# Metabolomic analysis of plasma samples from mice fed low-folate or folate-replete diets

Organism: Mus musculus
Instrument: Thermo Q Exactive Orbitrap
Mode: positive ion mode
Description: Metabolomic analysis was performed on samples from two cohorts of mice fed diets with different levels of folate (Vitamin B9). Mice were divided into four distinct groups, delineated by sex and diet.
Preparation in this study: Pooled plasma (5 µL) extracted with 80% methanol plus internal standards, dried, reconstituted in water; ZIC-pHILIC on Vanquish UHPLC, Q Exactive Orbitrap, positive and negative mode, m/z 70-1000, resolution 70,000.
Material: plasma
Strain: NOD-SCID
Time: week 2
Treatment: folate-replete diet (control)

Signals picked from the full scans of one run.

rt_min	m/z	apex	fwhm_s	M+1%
2.55	138.091	1.2e6	14	10
2.61	117.091	1.7e6	14	-
2.61	168.123	1.7e6	17	7
2.61	226.180	1.6e6	11	12
2.65	124.087	4.6e6	29	-
2.67	151.097	1.2e7	15	6
2.69	146.980	2.2e6	9	-
2.71	125.071	2.9e6	25	-
2.71	162.076	1.7e6	33	10
2.73	194.081	6.3e6	30	12
2.77	118.086	1.1e6	49	-
2.81	204.087	5.3e6	33	-
2.83	85.076	1.4e6	5	-
2.85	202.180	1.7e8	19	12
2.85	158.045	1.9e6	33	-
2.87	102.091	1.0e6	11	-
2.89	202.170	1.2e6	18	14
3.03	123.055	3.2e7	10	7
3.05	136.039	2.2e6	12	8
3.09	154.050	3.2e6	12	6
3.09	190.050	1.2e6	17	13
3.11	135.102	8.7e6	73	-
3.11	246.170	4.2e6	23	13
3.17	247.108	2.5e6	18	16
3.19	153.066	1.4e7	18	7
3.23	170.118	1.3e6	29	-
3.27	146.980	2.9e6	42	-
3.29	130.086	4.8e6	13	6
3.29	148.097	2.1e6	14	7
3.45	106.086	1.5e6	5	-
3.51	185.092	1.1e6	25	10
3.53	116.071	2.1e6	14	7
3.55	134.081	6.7e6	14	6
3.55	106.086	2.1e6	10	-
3.57	146.980	2.2e6	6	-
3.59	154.061	2.0e6	18	-
3.71	121.040	7.4e6	17	5
3.71	139.050	4.8e6	18	7
3.73	232.154	2.6e7	25	12
3.83	150.055	3.0e6	14	9
3.83	146.980	2.3e6	7	-
3.85	168.066	3.5e6	14	9
3.91	85.076	1.5e6	6	-
4.02	124.087	3.2e6	45	-
4.02	137.046	1.5e6	15	6
4.04	206.081	1.1e6	15	10
4.06	146.980	2.8e6	68	-
4.08	134.060	9.0e6	13	8
4.20	139.050	1.6e6	5	-
4.20	197.129	1.1e6	22	11
4.28	124.087	2.7e6	8	-
4.28	85.076	2.1e6	4	-
4.34	114.055	3.8e6	20	6
4.36	139.050	4.8e6	14	7
4.36	84.044	1.7e6	8	-
4.42	73.065	1.2e6	64	-
4.42	89.060	1.1e6	39	-
4.44	124.087	3.0e6	20	-
4.44	84.044	2.4e6	8	-
4.54	115.087	1.5e6	10	6
4.62	84.044	3.8e6	7	4
4.64	130.050	2.2e7	26	5
4.64	258.170	1.2e7	13	14
4.64	130.086	9.6e6	25	7
4.64	159.065	2.7e6	25	9
4.64	198.074	1.2e6	23	8
4.66	176.092	1.3e8	26	8
4.68	114.066	5.6e7	15	4
4.68	118.088	1.1e6	15	-
4.70	218.139	1.9e7	24	12
4.70	115.070	2.4e6	8	-
4.70	166.072	1.7e6	18	8
4.72	124.087	2.9e6	21	-
4.74	117.085	2.7e7	15	-
4.78	166.086	1.1e7	5	-
4.78	220.118	8.9e6	33	10
4.85	162.076	5.7e6	17	5
4.85	226.082	3.1e6	18	10
4.85	112.051	1.0e6	18	-
4.87	125.071	2.7e6	33	-
4.99	213.098	5.4e6	191	-
4.99	118.065	1.8e6	12	12
4.99	229.155	1.6e6	25	11
4.99	89.060	1.1e6	18	-
5.03	166.086	1.0e8	19	10
5.03	135.102	9.2e6	80	-
5.03	149.060	1.5e6	19	13
5.03	131.049	1.5e6	17	-
5.05	120.081	9.3e7	19	8
5.05	176.114	5.0e7	19	-
5.05	128.101	3.8e6	14	-
5.05	175.110	3.8e6	19	-
5.05	111.081	1.9e6	17	-
5.05	103.054	1.6e6	19	12
5.07	129.105	4.7e7	18	-
5.15	212.095	7.3e7	192	-
5.15	124.087	4.4e6	36	-
5.15	214.091	3.5e6	44	-
5.19	121.084	4.3e6	9	-
5.19	120.102	1.3e6	12	-
5.31	141.066	1.1e6	24	8
5.37	112.051	6.4e6	16	5
5.37	171.113	2.7e6	199	-
5.43	132.102	4.0e6	5	-
5.43	146.980	3.0e6	32	-
5.43	125.071	2.6e6	36	-
5.49	86.096	5.6e6	6	7
5.59	86.096	1.6e7	7	8
5.59	262.165	1.4e6	21	15
5.61	135.102	6.8e6	8	-
5.61	102.066	1.2e6	15	-
5.67	133.105	4.3e6	5	-
5.69	76.076	9.3e6	5	-
5.69	209.092	1.6e6	17	-
5.72	124.087	2.3e6	8	-
5.74	132.102	7.6e7	17	7
5.74	92.110	6.6e6	15	-
5.76	76.076	3.5e7	5	-
5.76	87.100	1.7e6	5	3
5.82	76.076	5.2e7	6	0
5.88	77.079	1.9e6	16	-
5.90	76.076	5.5e7	9	0
5.90	151.144	8.5e6	12	7
5.92	118.086	2.7e6	8	-
5.92	204.131	1.1e6	20	-
5.96	137.046	5.4e6	5	-
5.96	202.119	2.3e6	21	9
5.96	172.170	1.0e6	21	-
5.97	204.123	2.5e8	19	10
5.97	85.028	1.9e6	18	5
5.99	135.102	8.7e6	16	-
6.01	130.050	3.1e6	18	-
6.01	145.050	2.1e6	16	-
6.03	119.090	4.1e6	5	-
6.03	116.071	1.4e6	13	8
6.05	162.076	1.5e7	15	8
6.07	135.102	8.4e6	9	-
6.07	124.087	4.3e6	39	8
6.11	193.155	1.8e6	15	11
6.13	86.096	3.8e7	18	5
6.13	76.076	5.7e6	7	-
6.17	139.119	2.1e7	16	-
6.17	92.110	1.1e7	14	-
6.17	291.070	7.4e6	16	11
6.19	137.046	5.5e7	16	-
6.19	307.044	3.5e6	16	11
6.19	146.980	3.2e6	25	-
6.19	89.060	1.2e6	222	-
6.19	559.150	1.1e6	13	32
6.21	118.086	2.9e8	14	0
6.21	119.090	1.7e7	13	2
6.21	269.088	7.5e6	19	11
6.21	235.165	1.2e6	11	-
6.25	118.082	1.9e6	9	-
6.25	118.119	1.0e6	12	-
6.25	119.083	1.0e6	14	-
6.27	92.110	6.9e6	8	-
6.29	141.066	4.0e6	5	-
6.29	198.087	3.9e6	15	10
6.29	144.081	2.7e6	6	-
6.31	73.065	1.3e6	359	-
6.31	135.027	1.2e6	6	-
6.33	473.178	2.6e6	12	25
6.35	248.149	1.7e6	16	16
6.35	130.086	1.7e6	34	-
6.37	133.032	3.3e7	15	5
6.37	151.062	4.4e6	14	7
6.37	102.055	1.6e6	19	-
6.37	188.061	1.4e6	10	-
6.39	150.058	6.9e7	15	0
6.39	156.072	2.9e7	15	-
6.39	138.049	1.4e7	13	-
6.39	104.053	1.0e7	15	4
6.39	86.096	6.2e6	19	-
6.39	164.092	1.7e6	16	9
6.39	155.069	1.3e6	14	-
6.41	109.063	3.5e6	13	-
6.41	188.078	1.0e6	20	-
6.42	144.982	5.4e6	9	-
6.42	132.081	3.8e6	9	12
6.42	170.060	2.8e6	18	13
6.42	812.613	1.5e6	81	-
6.42	158.068	1.2e6	15	-
6.44	188.071	2.3e8	16	12
6.44	205.097	1.2e8	16	12
6.44	146.060	1.2e7	18	10
6.44	141.066	8.1e6	13	7
6.44	159.092	6.5e6	16	11
6.44	118.065	5.2e6	15	9
6.44	123.055	4.1e6	16	7
6.44	409.187	3.2e6	14	24
6.46	227.079	9.0e6	16	13
6.46	144.081	6.1e6	12	12
6.46	243.053	1.7e6	18	15
6.48	188.062	1.5e6	18	5
6.48	188.064	1.3e6	9	6
6.48	249.061	1.3e6	21	-
6.48	130.065	1.2e6	16	-
6.56	820.266	1.0e6	20	65
6.58	141.066	2.9e6	6	-
6.64	124.087	2.4e6	13	-
6.64	139.050	1.0e6	4	-
6.66	125.071	2.3e6	60	-
6.68	144.982	8.3e6	31	5
6.68	235.913	2.0e6	40	7
6.68	231.170	1.8e6	20	13
6.68	189.087	1.4e6	15	9
6.70	138.055	2.3e6	14	-
6.70	233.915	2.3e6	41	-
6.72	112.051	3.7e6	11	4
6.72	244.093	1.9e6	13	11
6.72	90.091	1.4e6	7	7
6.76	95.060	1.3e6	155	7
6.78	90.091	1.9e6	9	5
6.82	124.087	2.2e6	8	-
6.84	305.134	4.4e6	15	12
6.84	171.113	4.2e6	161	11
6.84	118.123	2.0e6	8	8
6.84	617.179	1.9e6	52	23
6.84	204.134	1.1e6	16	-
6.84	139.046	1.1e6	15	-
6.86	139.056	1.4e6	15	-
6.87	135.102	8.7e6	58	-
6.87	140.048	1.5e6	13	-
6.87	112.087	1.0e6	184	-
6.89	139.050	2.1e8	13	7
6.89	121.040	6.7e6	15	6
6.91	280.139	1.5e6	16	-
6.95	104.071	1.7e7	6	-
6.97	267.059	2.1e6	13	9
6.99	148.097	2.5e6	13	7
7.01	104.071	2.0e7	6	4
7.01	157.061	1.7e6	12	9
7.03	144.982	7.6e6	36	-
7.03	146.980	3.4e6	46	-
7.07	72.081	7.6e6	4	-
7.11	72.081	1.5e7	4	-
7.11	130.086	1.2e7	13	7
7.11	119.090	3.9e6	6	-
7.11	124.087	3.5e6	13	-
7.11	77.091	2.6e6	5	-
7.17	261.144	3.9e6	18	16
7.17	295.129	1.8e6	17	17
7.19	240.109	1.9e6	14	9
7.21	118.086	1.2e8	13	0
7.21	72.081	3.3e7	8	5
7.21	119.090	6.9e6	8	2
7.21	77.091	5.5e6	6	-
7.21	616.175	4.4e6	57	-
7.21	927.240	1.9e6	19	-
7.21	927.129	1.1e6	24	24
7.23	170.092	1.9e7	17	7
7.23	124.100	1.1e7	12	-
7.23	124.087	4.6e6	21	-
7.23	733.255	1.5e6	19	53
7.33	834.816	1.0e6	17	-
7.35	927.462	1.1e6	31	-
7.35	152.057	1.1e6	13	-
7.37	70.065	2.6e6	4	-
7.39	135.102	8.4e6	19	-
7.47	731.239	2.0e6	13	52
7.49	116.071	3.0e8	13	0
7.49	122.084	6.1e7	8	-
7.49	117.074	1.7e7	8	2
7.49	70.065	8.0e6	13	7
7.49	75.076	4.7e6	13	-
7.49	121.081	2.2e6	13	-
7.51	158.154	7.1e6	8	15
7.53	116.067	1.5e6	5	-
7.53	327.158	1.2e6	18	-
7.53	116.104	1.0e6	12	-
7.54	968.140	1.4e6	22	-
7.60	158.154	9.6e6	18	-
7.62	189.123	4.3e6	11	7
7.62	119.049	2.9e6	5	-
7.64	122.082	1.9e6	9	-
7.66	144.982	6.0e6	58	-
7.66	968.584	4.7e6	39	-
7.66	130.068	2.4e6	6	-
7.66	127.076	1.3e6	6	-
7.68	970.364	3.2e6	39	-
7.68	968.918	2.8e6	31	-
7.68	969.140	1.5e6	31	-
7.70	968.473	4.5e6	37	-
7.70	124.087	2.9e6	9	-
7.72	182.081	6.5e7	15	10
7.72	136.076	3.1e7	14	9
7.72	165.055	2.6e7	15	10
7.72	147.044	6.0e6	13	10
7.72	119.049	5.8e6	12	9
7.72	968.806	3.7e6	39	-
7.72	968.362	3.4e6	39	120
7.74	192.108	2.2e7	14	-
7.74	123.044	1.1e7	14	7
7.74	145.100	8.5e6	14	-
7.74	174.085	7.5e6	14	-
7.74	130.068	3.0e6	8	-
7.74	970.698	2.6e6	31	-
7.74	970.253	2.4e6	35	133
7.74	127.076	1.8e6	9	-
7.74	191.105	1.4e6	14	-
7.76	170.092	1.3e7	16	7
7.76	970.476	3.3e6	33	-
7.76	229.155	2.4e6	13	13
7.78	156.074	1.8e6	14	-
7.78	146.081	1.3e6	11	-
7.82	968.251	2.5e6	35	-
7.84	970.809	1.8e6	43	-
7.84	970.142	1.7e6	28	47
7.86	124.087	2.0e6	239	-
7.86	875.231	1.5e6	15	-
7.86	875.131	1.1e6	27	-
7.86	873.127	1.1e6	5	-
7.88	162.104	1.6e6	12	-
7.88	871.926	1.0e6	20	-
7.90	273.108	1.2e6	19	-
7.92	873.328	2.2e6	30	85
7.92	873.228	1.7e6	25	124
7.94	162.112	3.3e8	12	8
7.94	873.628	2.7e6	32	-
7.94	873.928	1.3e6	18	50
7.96	163.110	1.3e6	11	-
7.98	160.133	3.7e7	12	9
7.98	873.428	2.8e6	27	-
7.98	162.120	2.3e6	13	-
7.98	162.107	1.7e6	10	-
8.00	146.118	5.7e6	12	6
8.00	875.431	1.1e6	25	-
8.02	873.528	3.1e6	34	-
8.02	146.980	2.5e6	44	-
8.04	279.101	4.6e6	12	12
8.04	875.331	1.3e6	31	-
8.10	315.082	1.6e6	14	12
8.12	244.129	1.8e6	25	11
8.18	203.139	2.5e6	13	9
8.20	175.108	4.9e6	13	8
8.22	104.071	1.8e6	17	-
8.24	173.092	1.1e6	14	-
8.28	166.053	1.6e7	11	6
8.28	188.035	3.2e6	11	7
8.28	149.027	2.5e6	11	7
8.33	247.129	3.5e6	12	11
8.39	88.076	2.9e6	18	-
8.41	234.077	9.0e6	57	7
8.43	106.086	3.4e7	12	4
8.43	205.068	1.1e6	11	-
8.45	250.051	1.9e6	130	-
8.45	334.140	1.0e6	12	18
8.55	203.053	5.2e6	16	-
8.55	241.130	2.3e6	9	12
8.59	200.103	2.5e6	9	8
8.59	174.087	2.0e6	13	9
8.71	301.074	3.2e6	9	-
8.72	302.071	1.3e7	10	6
8.74	386.146	7.3e6	8	13
8.74	713.065	1.4e6	8	-
8.74	338.050	1.2e6	8	-
8.74	711.068	1.0e6	8	-
8.76	198.097	9.0e6	6	7
8.76	282.118	4.6e6	9	13
8.76	180.087	3.8e6	7	-
8.76	252.108	3.4e6	9	11
8.76	385.149	1.6e6	9	-
8.76	85.028	1.6e6	6	-
8.76	145.050	1.3e6	7	-
8.76	162.076	1.1e6	8	-
8.78	212.095	1.5e8	27	7
8.80	307.026	4.7e6	7	-
8.80	306.030	1.2e6	6	-
8.80	495.076	1.1e6	6	-
8.82	203.053	3.2e7	7	7
8.82	391.101	1.3e7	7	-
8.82	390.105	3.6e6	7	-
8.82	244.079	2.8e6	7	-
8.82	407.075	2.2e6	8	-
8.82	488.178	2.0e6	10	18
8.82	286.139	1.1e6	10	-
8.84	120.066	7.2e7	9	5
8.84	102.055	1.9e7	9	3
8.84	74.060	1.1e7	9	4
8.84	125.076	8.1e6	9	-
8.84	250.051	1.7e6	10	-
8.84	107.065	1.6e6	12	-
8.84	78.067	1.3e6	10	-
8.84	873.327	1.1e6	6	-
8.86	336.087	2.8e6	15	-
8.86	112.087	1.0e6	121	-
8.88	258.099	1.7e6	16	-
8.90	132.036	2.6e6	12	-
8.90	104.107	2.1e6	15	-
8.92	156.077	1.4e8	22	7
8.92	110.071	1.9e7	9	7
8.92	133.074	6.8e6	6	-
8.92	178.059	2.4e6	13	-
8.92	95.060	1.2e6	122	-
8.94	258.110	3.0e8	15	9
8.94	118.079	1.5e7	8	-
8.94	280.092	1.3e7	12	8
8.94	446.159	2.5e6	15	16
8.94	132.118	2.4e6	13	-
